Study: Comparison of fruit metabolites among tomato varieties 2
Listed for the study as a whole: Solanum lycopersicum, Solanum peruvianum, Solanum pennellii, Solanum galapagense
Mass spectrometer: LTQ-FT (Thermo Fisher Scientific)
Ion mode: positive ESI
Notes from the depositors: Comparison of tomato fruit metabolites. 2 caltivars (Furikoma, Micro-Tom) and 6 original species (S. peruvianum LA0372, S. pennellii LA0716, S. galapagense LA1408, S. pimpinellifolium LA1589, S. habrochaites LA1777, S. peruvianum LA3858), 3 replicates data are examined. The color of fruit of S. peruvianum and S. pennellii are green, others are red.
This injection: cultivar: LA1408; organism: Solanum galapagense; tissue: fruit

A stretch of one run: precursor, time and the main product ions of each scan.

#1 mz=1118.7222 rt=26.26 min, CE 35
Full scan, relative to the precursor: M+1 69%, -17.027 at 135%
# mass/charge,relative abundance (%)
367.3011,100

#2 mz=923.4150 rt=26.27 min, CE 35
# mass/charge,relative abundance (%)
386.2869,100
632.2564,23
659.1801,86
662.2420,16
791.0844,52

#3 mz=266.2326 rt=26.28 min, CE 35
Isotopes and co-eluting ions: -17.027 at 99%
# mass/charge,relative abundance (%)
119.1004,4
138.0253,3
165.9453,15
167.0383,8
173.9845,11
187.9597,3
198.1304,2
202.0920,76
203.0090,4
214.1319,3
220.0907,3
222.9063,2
224.9190,3
235.2030,5
237.9913,100
239.0778,2
248.0917,7
249.1342,8
258.2012,7

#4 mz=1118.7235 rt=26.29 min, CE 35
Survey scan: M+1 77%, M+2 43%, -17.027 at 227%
# mass/charge,relative abundance (%)
576.6056,53
613.3834,19
667.5212,20
835.3367,17
902.2599,39
963.4020,43
1031.9579,59
1081.7603,100
1100.3688,57

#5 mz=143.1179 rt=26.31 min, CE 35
# mass/charge,relative abundance (%)
102.0789,26
107.0979,4
115.0094,5
121.8383,6
125.0212,100
126.0837,2
134.1048,12

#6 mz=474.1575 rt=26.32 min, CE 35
# mass/charge,relative abundance (%)
353.1521,100

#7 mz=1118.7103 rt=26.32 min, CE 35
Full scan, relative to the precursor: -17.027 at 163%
# mass/charge,relative abundance (%)
667.5222,42
794.2807,39
1074.5944,96
1100.1039,100

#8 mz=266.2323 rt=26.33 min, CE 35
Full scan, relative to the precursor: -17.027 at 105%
# mass/charge,relative abundance (%)
138.0894,5
145.1311,5
165.9992,11
167.0416,6
173.9648,7
176.0801,4
185.0633,3
188.1590,7
194.8902,7
201.9390,45
203.2190,3
207.1419,3
221.0329,5
222.1881,4
223.0448,6
225.1620,2
238.0640,100
239.0263,3
248.1565,8
249.1101,7
250.0034,3
258.2971,3

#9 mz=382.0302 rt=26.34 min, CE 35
# mass/charge,relative abundance (%)
313.1586,8
313.9986,100

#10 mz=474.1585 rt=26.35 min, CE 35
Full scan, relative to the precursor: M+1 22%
# mass/charge,relative abundance (%)
233.1809,3
353.0918,100

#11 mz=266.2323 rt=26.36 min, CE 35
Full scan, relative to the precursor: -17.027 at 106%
# mass/charge,relative abundance (%)
131.1614,32
138.0811,5
145.1808,10
166.1551,14
167.0744,5
174.0005,10
188.2243,5
195.1059,4
197.2414,3
202.0459,53
203.2165,3
206.9608,3
222.0638,2
223.1002,4
238.0164,100
239.0729,2
248.7289,6
258.2542,2

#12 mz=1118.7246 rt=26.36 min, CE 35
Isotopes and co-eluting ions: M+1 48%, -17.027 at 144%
# mass/charge,relative abundance (%)
615.1711,100
1017.6403,99
1058.6509,97

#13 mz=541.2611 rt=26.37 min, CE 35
# mass/charge,relative abundance (%)
396.2861,2
399.2461,3
405.1036,3
453.7250,5
456.2621,10
461.8501,2
474.8547,14
481.7522,4
482.3668,6
483.9922,8
489.2574,4
491.3417,100
492.0779,5
498.0118,30
504.1964,4
509.6738,73
519.6221,6
524.9750,6
525.6755,37
528.8300,3
529.5040,13
533.3914,5

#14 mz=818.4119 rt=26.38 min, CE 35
# mass/charge,relative abundance (%)
442.0308,3
455.3608,3
472.2140,6
571.2154,6
642.3697,7
665.7865,10
666.5516,5
679.8256,37
680.4260,28
687.8506,6
722.2686,8
722.9482,7
728.0082,5
736.5001,81
744.3930,20
777.8111,36
778.4308,12
786.5729,100
796.0705,4
800.8192,11
801.4590,16
808.4138,5

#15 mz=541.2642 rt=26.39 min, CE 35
# mass/charge,relative abundance (%)
278.2879,2
396.2084,3
404.7914,7
406.8246,3
453.6898,9
456.2262,12
474.6958,5
475.5596,2
480.4093,3
482.0209,12
484.0391,3
489.0512,4
491.3400,100
492.0536,7
497.8764,32
504.0103,2
509.7665,68
519.3483,4
520.2505,2
524.6732,10
525.6121,44
529.4853,9

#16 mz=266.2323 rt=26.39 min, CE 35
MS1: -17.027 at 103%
# mass/charge,relative abundance (%)
137.9865,5
165.9860,9
167.1440,12
174.0695,7
188.0136,5
195.1237,2
202.0333,72
220.0403,2
221.0013,8
221.9532,3
223.0608,7
230.0313,4
230.7384,3
237.9666,100
239.0219,2
243.2532,3
248.0386,5
249.1419,11
257.2610,3
258.3088,5

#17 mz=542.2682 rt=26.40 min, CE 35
# mass/charge,relative abundance (%)
186.1570,7
294.2169,12
405.1223,13
467.7975,5
474.9967,5
482.7811,12
485.0407,8
491.9294,100
492.7208,19
498.3566,15
499.0661,12
500.2036,6
504.5266,7
510.4710,48
511.5663,10
515.1004,6
524.0345,17
525.4300,6
526.3536,22
526.9816,38
530.1893,11
533.4979,30

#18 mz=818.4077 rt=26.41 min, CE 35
# mass/charge,relative abundance (%)
308.3427,3
472.1185,6
571.2192,6
642.3991,5
666.0842,17
680.0342,49
687.8680,7
688.6998,4
722.5858,15
727.6017,9
736.3089,47
736.9655,19
744.1882,10
745.0154,6
764.0765,3
778.0152,40
786.6406,100
795.8156,4
800.8054,11
801.4954,16
808.4315,4
809.4697,3

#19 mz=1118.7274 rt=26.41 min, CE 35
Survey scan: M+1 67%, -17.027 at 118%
# mass/charge,relative abundance (%)
486.5837,100
828.3596,62
924.6243,16
1056.2769,82

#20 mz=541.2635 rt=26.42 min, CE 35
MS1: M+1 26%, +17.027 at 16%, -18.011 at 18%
# mass/charge,relative abundance (%)
405.0193,3
406.8354,3
453.8203,4
456.1898,7
475.0799,4
482.2621,7
483.9427,4
489.3721,3
491.3635,100
491.9940,3
497.7757,13
498.4419,3
503.6923,3
509.7538,57
525.2349,18
525.8965,16
529.1582,11

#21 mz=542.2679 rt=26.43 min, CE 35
# mass/charge,relative abundance (%)
375.9335,7
383.8642,9
388.2393,12
422.7765,14
458.3132,12
479.4819,16
482.9177,7
491.8745,100
492.6841,13
495.9400,21
497.2365,10
498.3567,16
499.3398,16
504.3509,14
510.6542,95
511.3511,9
520.0941,14
522.6192,11
524.2621,13
526.3617,17
530.0198,10
534.0612,17

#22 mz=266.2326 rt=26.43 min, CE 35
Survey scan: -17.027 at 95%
# mass/charge,relative abundance (%)
131.0111,24
138.1771,4
145.0705,9
166.0990,16
167.1820,8
174.0033,7
175.1160,3
188.1769,6
195.0878,4
202.0186,55
203.0492,4
220.0415,2
221.1381,3
222.9255,4
238.0106,100
239.1623,5
249.1972,26
251.1318,2
257.0702,8
258.1482,8

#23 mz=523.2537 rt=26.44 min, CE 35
# mass/charge,relative abundance (%)
165.1252,4
173.1991,6
174.2053,5
189.2416,4
191.0956,6
199.0540,7
239.2128,6
241.1751,4
275.2529,100
301.2065,5
337.0554,6
365.1370,10
403.1672,5
432.8469,4
442.4840,6
457.0528,6
461.3456,22
479.3820,7
487.0492,8
504.0891,4
505.2535,37
508.1307,5

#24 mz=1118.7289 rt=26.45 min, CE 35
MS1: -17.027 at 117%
# mass/charge,relative abundance (%)
794.1864,70
956.4807,57
989.2228,84
1100.8567,100
1101.6407,57

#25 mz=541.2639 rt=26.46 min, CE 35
# mass/charge,relative abundance (%)
293.3669,2
404.8832,11
407.0753,3
456.2005,13
457.2977,3
474.9077,8
482.1519,9
483.7847,5
485.7738,2
489.2267,4
491.3544,100
492.2275,4
497.9511,34
503.9473,3
509.6672,70
510.8057,5
519.4246,2
524.6874,7
525.7051,55
528.9341,7
529.6355,3
533.6013,4

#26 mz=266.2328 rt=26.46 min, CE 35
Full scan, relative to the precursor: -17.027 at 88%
# mass/charge,relative abundance (%)
131.1018,21
145.1280,6
166.1131,5
167.1523,4
174.0948,3
201.8922,51
221.0692,3
222.7890,4
230.0845,3
236.2085,2
238.0238,100
239.1713,3
248.2141,4
249.1140,8

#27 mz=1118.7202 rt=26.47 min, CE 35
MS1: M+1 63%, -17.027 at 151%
# mass/charge,relative abundance (%)
956.5740,100
1100.4578,18

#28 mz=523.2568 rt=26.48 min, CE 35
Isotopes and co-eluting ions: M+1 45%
# mass/charge,relative abundance (%)
173.1510,13
191.1865,11
201.0490,8
239.2019,8
240.0801,15
261.1060,14
275.2454,100
323.3032,9
328.8279,10
365.4467,10
383.1263,13
389.9825,10
437.0427,17
462.8046,9
463.7472,7
465.9471,16
471.4901,11
487.5533,20
491.2855,9
504.7689,40
505.4064,36
514.7092,11

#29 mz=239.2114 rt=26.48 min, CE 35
# mass/charge,relative abundance (%)
115.1440,5
121.0622,4
123.0767,5
133.0916,64
139.0821,8
160.9884,16
163.1740,10
164.8358,9
169.1306,6
174.0448,10
180.9931,18
183.2010,8
193.0584,12
199.1026,9
201.9958,5
203.2186,52
208.2195,8
211.1229,35
216.0862,17
221.2384,100
225.1540,9
230.1410,6

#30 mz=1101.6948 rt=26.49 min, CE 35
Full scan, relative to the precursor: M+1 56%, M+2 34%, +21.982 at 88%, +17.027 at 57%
# mass/charge,relative abundance (%)
339.0784,5
391.2609,6
485.1300,9
486.2245,19
487.2410,10
607.1759,4
608.3901,11
647.1661,18
648.3878,27
665.2414,55
666.2274,100
745.7076,6
818.5237,5
834.2512,4
891.6183,4
892.4316,5
970.6644,5
971.5256,4
989.5151,6
1044.4304,15
1074.3931,4
1084.5264,44

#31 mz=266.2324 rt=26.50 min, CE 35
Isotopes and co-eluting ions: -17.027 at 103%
# mass/charge,relative abundance (%)
131.1080,9
145.0710,4
166.0486,12
167.0668,7
173.9733,9
202.0220,53
220.2054,3
221.1622,3
222.9547,3
229.9026,2
235.1784,4
238.0011,100
248.2598,5
249.0468,22
257.8389,4

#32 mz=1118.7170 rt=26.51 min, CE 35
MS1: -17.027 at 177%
# mass/charge,relative abundance (%)
381.2238,34
1022.7919,100
1073.5875,84

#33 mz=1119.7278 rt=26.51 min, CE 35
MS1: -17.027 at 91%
# mass/charge,relative abundance (%)
668.4547,69
1034.3589,100

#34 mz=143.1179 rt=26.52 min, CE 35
# mass/charge,relative abundance (%)
85.0272,3
101.9438,22
107.1266,2
115.1035,5
120.1041,3
121.9267,3
125.1058,100

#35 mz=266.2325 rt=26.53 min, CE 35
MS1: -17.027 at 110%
# mass/charge,relative abundance (%)
131.1071,5
166.0863,10
167.1721,5
174.1247,10
190.2125,3
195.0173,3
201.9921,67
222.1771,3
223.1406,4
237.9363,100
239.1695,3
248.0087,7
249.1882,12
257.9138,8

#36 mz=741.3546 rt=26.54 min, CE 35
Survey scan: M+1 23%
# mass/charge,relative abundance (%)
231.2001,15
246.9993,12
293.2976,7
344.6512,27
415.3203,36
437.1660,32
448.1991,10
456.4166,17
461.0240,67
466.0512,17
478.7448,33
504.2659,24
599.5125,100
602.1260,22
637.4636,23
687.2230,26
703.7366,7
704.8204,39
709.5180,24
719.1114,57
723.0432,44
724.6758,26

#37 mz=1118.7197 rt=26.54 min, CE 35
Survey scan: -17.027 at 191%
# mass/charge,relative abundance (%)
999.2166,69
1005.5477,100

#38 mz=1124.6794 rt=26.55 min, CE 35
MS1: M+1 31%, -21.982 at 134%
# mass/charge,relative abundance (%)
994.5493,3
995.5851,5
1038.5237,4
1065.6527,37
1066.6040,100
1067.5149,4
1096.7424,3
1105.6443,7
1106.6287,26

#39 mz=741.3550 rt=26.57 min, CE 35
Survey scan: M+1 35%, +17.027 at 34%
# mass/charge,relative abundance (%)
247.2659,16
306.2320,19
339.1408,16
383.8683,26
404.4245,17
421.3333,27
474.7663,73
481.3315,15
513.2605,58
520.0797,23
522.9537,31
534.0956,34
579.2395,21
599.3010,76
621.1799,15
627.5999,24
643.1871,79
664.3375,100
696.1639,34
704.7476,20
717.0565,53
722.8730,49

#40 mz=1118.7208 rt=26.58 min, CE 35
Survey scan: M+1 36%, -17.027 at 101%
# mass/charge,relative abundance (%)
442.7643,22
770.0704,100
1024.4326,45
1100.9119,25

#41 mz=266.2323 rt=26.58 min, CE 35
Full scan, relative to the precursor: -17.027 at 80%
# mass/charge,relative abundance (%)
104.1430,3
130.8270,3
138.1374,4
166.0402,9
167.0260,6
174.0433,8
174.9774,2
194.9915,2
202.0377,58
203.1905,2
222.9249,7
238.0473,100
249.2015,21
257.8992,7

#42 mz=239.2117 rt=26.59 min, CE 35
# mass/charge,relative abundance (%)
88.9042,7
131.1098,21
133.0772,38
135.1303,4
151.1606,47
154.0555,8
165.1707,14
168.0964,5
172.1019,5
194.1215,8
197.0525,6
197.9130,17
198.8796,9
202.1861,32
203.0479,23
204.0270,14
208.0871,11
211.0415,60
212.0055,6
221.1494,100
222.0976,9
223.7656,17

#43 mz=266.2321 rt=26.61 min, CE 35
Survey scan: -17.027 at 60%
# mass/charge,relative abundance (%)
137.9744,4
166.0312,8
167.1981,5
174.0299,8
195.0728,6
202.0384,61
202.9856,3
221.0283,4
222.1059,7
223.0704,6
237.9242,100
238.9570,4
249.2028,61

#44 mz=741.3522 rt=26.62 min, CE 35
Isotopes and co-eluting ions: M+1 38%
# mass/charge,relative abundance (%)
230.9944,28
245.2346,42
285.3125,14
334.8992,23
404.2132,13
433.0190,28
435.1597,22
465.7602,28
478.7513,15
484.9984,25
521.4114,14
599.2511,33
600.6417,34
627.3270,81
651.1122,70
661.3874,18
667.7408,67
683.5421,100
713.8919,19
719.9599,19
722.3810,20
724.2452,14

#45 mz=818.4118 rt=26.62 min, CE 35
# mass/charge,relative abundance (%)
308.3097,4
415.2502,3
472.1866,8
642.3255,3
665.9734,17
671.6220,3
673.9459,3
680.0470,56
687.6539,5
688.3121,3
722.3253,7
722.9946,4
727.9949,3
736.4627,61
744.3062,6
744.9171,6
778.0483,48
786.5668,100
800.7872,12
801.4882,8
808.3568,6
809.5419,3

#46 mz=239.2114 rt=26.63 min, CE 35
# mass/charge,relative abundance (%)
87.1096,8
125.0852,9
133.1767,47
162.1016,10
165.1256,14
166.0996,34
167.8865,8
168.9668,46
177.0442,6
178.9946,16
183.1121,20
190.0762,9
195.0772,37
202.0067,9
203.1192,100
203.9436,7
208.1188,21
218.8506,9
221.1947,83
222.1141,7
225.2405,17

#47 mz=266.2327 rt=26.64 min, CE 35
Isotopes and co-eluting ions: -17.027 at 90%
# mass/charge,relative abundance (%)
153.0690,2
166.1053,9
167.0211,4
174.0101,7
194.9965,2
201.9703,64
223.0485,6
224.9890,4
238.0573,100
239.0331,5
248.1677,4
249.1384,8

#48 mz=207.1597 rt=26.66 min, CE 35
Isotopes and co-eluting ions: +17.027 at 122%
# mass/charge,relative abundance (%)
89.1227,19
101.0642,2
133.0843,53
151.0658,100
163.1727,3
189.1109,36

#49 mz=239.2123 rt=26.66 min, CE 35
# mass/charge,relative abundance (%)
112.9590,10
127.0434,21
142.0123,16
143.0529,7
147.1727,8
153.1461,9
157.1015,13
159.9266,8
162.0455,12
169.0791,17
170.8163,25
175.0639,8
177.0200,8
195.0050,7
197.0502,12
210.9808,9
212.1234,11
216.0376,7
221.2100,100
222.1407,7
222.8848,9
229.7341,17

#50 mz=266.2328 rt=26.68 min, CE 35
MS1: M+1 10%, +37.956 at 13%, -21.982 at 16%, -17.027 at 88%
# mass/charge,relative abundance (%)
138.0641,4
166.0915,15
167.1020,6
174.0396,8
178.1254,2
195.1487,4
202.0072,74
221.1871,3
223.2529,5
224.1764,3
225.0879,7
230.0644,5
237.9926,100
239.0900,2
248.2832,5
249.2172,8
257.1026,3
258.1600,10

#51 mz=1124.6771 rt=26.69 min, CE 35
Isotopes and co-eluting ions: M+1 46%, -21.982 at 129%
# mass/charge,relative abundance (%)
864.5684,2
995.6753,7
1038.6833,3
1065.8402,16
1066.6595,100
1067.5901,3
1096.6133,4
1106.5793,27

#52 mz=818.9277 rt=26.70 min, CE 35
# mass/charge,relative abundance (%)
308.2285,4
472.2681,9
571.1982,4
642.3070,4
665.9957,17
680.0190,48
680.9355,7
687.7675,7
688.5443,6
722.6859,11
727.5402,4
736.6021,58
737.4408,7
744.2411,6
745.0965,8
778.0844,55
786.5832,100
787.5286,16
800.8095,6
801.5078,13
808.3228,7
809.3725,4

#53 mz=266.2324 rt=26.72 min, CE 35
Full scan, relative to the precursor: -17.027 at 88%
# mass/charge,relative abundance (%)
166.0445,15
166.9610,13
174.0972,10
195.1590,4
201.9792,58
203.2084,3
221.0265,2
222.1513,3
225.0452,7
237.9875,100
249.2141,8
251.0111,3
258.2206,4

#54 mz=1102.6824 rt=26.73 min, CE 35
# mass/charge,relative abundance (%)
339.1758,7
392.2384,4
485.2332,17
486.2207,17
487.1779,5
505.3748,4
607.3706,4
608.2925,9
633.3300,6
647.3218,12
648.2788,21
665.2831,58
666.2864,100
835.3759,4
892.1624,7
893.3292,12
971.5303,9
989.5543,8
1043.9509,8
1044.5961,12
1074.4246,7
1084.4607,39

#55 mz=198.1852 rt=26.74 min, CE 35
# mass/charge,relative abundance (%)
67.0340,13
69.0755,43
81.0747,43
81.9599,4
91.0465,3
93.0831,47
95.1181,44
96.0129,3
97.1073,100
107.0991,54
114.1297,31
123.1569,12
125.0714,24
139.1604,7
140.0090,2
142.1310,5
152.1797,4
163.1410,14
170.1037,3
180.1630,20
181.1281,5
189.2015,6

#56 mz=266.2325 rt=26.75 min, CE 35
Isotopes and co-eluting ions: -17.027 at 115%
# mass/charge,relative abundance (%)
138.0183,3
166.1510,8
167.0869,6
174.1005,6
175.0437,3
194.9864,5
196.1141,5
201.9910,60
223.0658,2
224.9595,5
230.1656,2
236.1679,3
238.0149,100
238.9919,6
242.8097,2
248.2449,2
249.1753,16
251.2206,2

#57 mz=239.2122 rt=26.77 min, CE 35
# mass/charge,relative abundance (%)
89.1010,8
114.9340,9
125.0912,12
133.0529,100
139.1411,26
157.1600,8
167.1816,12
168.1227,20
177.1788,11
185.1828,43
196.2258,27
197.0076,16
202.2571,12
203.1543,16
204.2327,6
205.0714,20
208.2236,55
209.1317,15
211.1250,43
219.0418,11
221.1875,61
222.0647,11

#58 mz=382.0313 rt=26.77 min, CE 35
# mass/charge,relative abundance (%)
313.9510,100

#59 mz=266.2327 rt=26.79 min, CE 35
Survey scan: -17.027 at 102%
# mass/charge,relative abundance (%)
165.9751,15
166.9744,7
174.0855,10
201.9540,53
222.1589,5
222.9037,2
237.9670,100
249.2499,16

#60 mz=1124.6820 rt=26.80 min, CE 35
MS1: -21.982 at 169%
# mass/charge,relative abundance (%)
864.5471,2
995.6534,7
1038.6354,5
1065.7758,18
1066.6069,100
1067.6504,3
1096.8209,3
1106.5522,26
